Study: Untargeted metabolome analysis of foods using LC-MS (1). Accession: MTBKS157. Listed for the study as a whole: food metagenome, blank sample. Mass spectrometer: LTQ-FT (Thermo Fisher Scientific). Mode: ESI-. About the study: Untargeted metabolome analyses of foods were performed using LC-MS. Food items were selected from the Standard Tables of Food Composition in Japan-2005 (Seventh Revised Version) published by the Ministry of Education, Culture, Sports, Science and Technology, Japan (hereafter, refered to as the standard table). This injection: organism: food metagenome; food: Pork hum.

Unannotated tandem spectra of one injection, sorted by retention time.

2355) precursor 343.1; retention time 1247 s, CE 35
Mass:
100.9; 113.0; 113.9; 118.9; 120.0; 130.9; 132.0; 143.0; 144.0; 148.9; 160.9; 162.1; 163.1; 179.0; 180.0; 259.1; 283.2; 325.6
Abund:
820; 1895; 652; 1998; 439; 761; 279; 2350; 422; 506; 1605; 299; 312; 10000; 2949; 283; 238; 224

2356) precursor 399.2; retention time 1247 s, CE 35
Mass:
136.1; 154.1; 177.1; 195.1; 207.1; 212.1; 225.1; 242.1; 252.3; 253.1; 266.2; 284.1; 325.3; 353.2; 357.3; 369.2; 381.3; 382.4
Abund:
2466; 606; 984; 974; 2932; 2404; 3813; 6792; 859; 1176; 985; 10000; 655; 1037; 803; 2725; 1873; 1215

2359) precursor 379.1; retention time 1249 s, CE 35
Mass:
343.2
Abund:
10000

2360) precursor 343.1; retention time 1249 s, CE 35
Mass:
101.0; 112.9; 114.0; 119.0; 120.1; 130.9; 131.9; 143.0; 144.0; 149.0; 161.0; 162.0; 163.0; 178.9; 180.0; 181.1; 259.2
Abund:
772; 1135; 296; 1438; 244; 656; 265; 2114; 326; 312; 1261; 599; 266; 10000; 2297; 268; 451

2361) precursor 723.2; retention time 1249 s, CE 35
Mass:
215.0; 217.0; 259.1; 321.8; 378.8; 438.4; 481.2; 501.3; 505.3; 547.6; 571.5; 603.0; 625.5; 633.2; 642.4; 657.8; 681.4; 704.7
Abund:
1581; 1041; 2505; 3582; 10000; 801; 569; 881; 4973; 1061; 1925; 569; 1096; 3096; 737; 2205; 2444; 5669

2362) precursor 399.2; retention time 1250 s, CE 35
Mass:
136.0; 177.0; 195.1; 207.0; 212.1; 224.5; 225.2; 242.1; 252.2; 254.2; 266.2; 270.2; 284.1; 325.3; 357.3; 369.3; 381.2; 382.3
Abund:
1676; 966; 724; 3384; 2039; 811; 4973; 7578; 951; 773; 1105; 992; 10000; 1178; 859; 2188; 2427; 1481

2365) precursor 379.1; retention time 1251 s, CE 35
Mass:
343.2
Abund:
10000

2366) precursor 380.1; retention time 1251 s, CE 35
Mass:
343.2; 344.2
Abund:
1566; 10000

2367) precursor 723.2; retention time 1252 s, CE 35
Mass:
242.1; 362.2; 376.8; 379.2; 381.3; 494.2; 505.3; 513.9; 585.3; 594.8; 632.1; 633.3; 655.4; 673.8; 687.2; 691.7; 698.4; 705.1
Abund:
1698; 1368; 936; 9121; 919; 952; 4829; 980; 1686; 776; 2571; 3608; 1140; 794; 5181; 8008; 2830; 10000

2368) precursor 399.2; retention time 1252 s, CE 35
Mass:
136.0; 177.1; 195.1; 207.1; 212.1; 225.2; 242.1; 252.2; 254.2; 266.3; 284.2; 325.4; 353.0; 357.2; 369.3; 380.9; 381.5; 382.4
Abund:
5020; 702; 1013; 3279; 2786; 5454; 7231; 845; 889; 1132; 10000; 505; 601; 717; 4016; 1782; 2101; 825

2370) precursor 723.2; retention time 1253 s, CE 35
Mass:
215.9; 217.2; 378.9; 424.6; 463.4; 466.5; 505.1; 507.5; 551.1; 625.8; 655.3; 659.5; 678.4; 680.3; 684.8; 687.5; 705.3; 714.0
Abund:
757; 1193; 10000; 659; 1173; 2124; 2465; 713; 1093; 1648; 1149; 692; 2798; 725; 497; 1782; 1459; 1715

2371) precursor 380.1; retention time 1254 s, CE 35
Mass:
343.2; 344.2
Abund:
3433; 10000

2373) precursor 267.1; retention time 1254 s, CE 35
Mass:
134.9
Abund:
10000

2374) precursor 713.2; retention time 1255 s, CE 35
Mass:
340.1; 347.3; 355.2; 356.5; 363.1; 369.1; 428.2; 453.6; 457.2; 467.4; 544.2; 615.6; 616.4; 664.9; 667.6; 669.3; 683.5; 694.5
Abund:
471; 561; 850; 976; 879; 10000; 1622; 276; 319; 863; 291; 909; 367; 453; 869; 1008; 1139; 919

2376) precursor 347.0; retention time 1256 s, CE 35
Mass:
150.9; 211.1; 242.0; 328.3
Abund:
333; 10000; 427; 591

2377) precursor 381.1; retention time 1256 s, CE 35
Mass:
343.2; 344.2; 345.2
Abund:
10000; 1749; 1039

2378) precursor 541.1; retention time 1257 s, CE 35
Mass:
505.2
Abund:
10000

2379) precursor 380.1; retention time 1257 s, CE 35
Mass:
343.2; 344.3
Abund:
2773; 10000

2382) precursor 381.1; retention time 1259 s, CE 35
Mass:
343.2; 344.1; 345.2
Abund:
10000; 1501; 974

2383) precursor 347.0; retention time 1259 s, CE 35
Mass:
139.0; 151.1; 192.9; 211.0; 218.9; 249.0; 311.2; 328.3; 329.2
Abund:
351; 329; 391; 10000; 225; 277; 296; 289; 846

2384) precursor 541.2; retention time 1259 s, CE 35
Mass:
505.3
Abund:
10000

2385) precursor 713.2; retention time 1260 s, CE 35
Mass:
249.0; 355.4; 356.2; 369.1; 430.3; 487.5; 531.3; 543.8; 556.6; 593.9; 615.5; 625.4; 631.4; 641.1; 667.6; 675.4; 694.9; 696.5
Abund:
493; 305; 1996; 10000; 451; 312; 373; 331; 528; 352; 2009; 472; 373; 377; 1495; 806; 4373; 477

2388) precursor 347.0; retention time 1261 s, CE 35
Mass:
151.0; 193.0; 211.0; 242.2; 311.0; 328.1
Abund:
282; 252; 10000; 393; 250; 630

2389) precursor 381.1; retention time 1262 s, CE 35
Mass:
343.1; 344.2; 345.2
Abund:
10000; 1912; 1025

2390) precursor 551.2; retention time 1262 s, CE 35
Mass:
369.0; 505.2; 533.2
Abund:
403; 10000; 381

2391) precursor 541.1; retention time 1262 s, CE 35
Mass:
505.2
Abund:
10000

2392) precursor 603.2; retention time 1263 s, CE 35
Mass:
259.0; 341.1; 474.4; 505.3; 512.5; 559.2; 584.3; 585.3; 585.9; 594.3
Abund:
5430; 500; 426; 10000; 384; 641; 681; 1467; 352; 1405

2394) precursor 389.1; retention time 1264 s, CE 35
Mass:
343.2; 353.0; 370.2; 371.1
Abund:
10000; 228; 412; 420

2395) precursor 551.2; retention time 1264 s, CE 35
Mass:
369.1; 460.8; 505.3; 532.6
Abund:
325; 274; 10000; 209

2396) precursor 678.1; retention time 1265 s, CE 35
Mass:
206.9; 210.9; 286.9; 305.2; 367.3; 372.2; 385.2; 390.3; 432.1; 499.1; 505.6; 506.3; 558.3; 580.1; 615.4; 641.6; 659.2; 660.2
Abund:
599; 3186; 727; 3538; 1029; 10000; 505; 4951; 821; 2325; 556; 1003; 816; 803; 624; 786; 2656; 531
